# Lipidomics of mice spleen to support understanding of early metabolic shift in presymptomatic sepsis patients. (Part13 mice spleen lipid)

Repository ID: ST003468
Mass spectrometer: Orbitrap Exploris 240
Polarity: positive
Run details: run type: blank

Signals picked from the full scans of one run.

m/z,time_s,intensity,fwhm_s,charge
206.894,1157,4.9e4,33,-
619.528,1157,4.7e4,3,-
749.548,1157,8.3e4,18,-
695.523,1157,7.3e4,9,-
920.558,1157,5.1e4,20,-
757.648,1157,4.9e4,15,-
1071.793,1158,6.5e4,16,1
460.365,1158,6.0e4,127,-
585.477,1158,4.7e4,20,-
369.429,1158,4.7e4,26,-
789.079,1159,6.2e4,19,-
741.547,1159,6.0e4,5,-
703.507,1159,4.7e4,11,-
835.617,1159,7.4e4,13,-
718.530,1159,6.6e4,10,-
821.503,1159,5.2e4,8,-
855.971,1160,8.2e4,9,-
760.228,1160,7.9e4,29,-
672.526,1160,6.3e4,150,-
832.607,1160,5.9e4,4,-
406.389,1160,5.7e4,34,-
1100.813,1160,5.3e4,6,1
587.868,1160,4.7e4,5,-
972.720,1160,4.6e4,9,-
514.395,1161,1.5e5,311,-
662.833,1161,1.1e5,37,-
705.520,1161,6.3e4,7,-
755.553,1161,6.1e4,18,-
256.300,1161,5.7e4,82,-
991.735,1161,5.5e4,26,-
565.855,1161,5.3e4,7,-
934.029,1161,5.1e4,3,-
776.573,1161,9.9e4,28,-
453.343,1161,6.1e4,57,-
717.521,1161,5.4e4,14,-
237.083,1161,5.3e4,14,-
453.398,1161,5.1e4,5,-
1159.857,1161,4.9e4,7,-
847.618,1162,7.0e4,19,-
833.608,1162,5.6e4,7,-
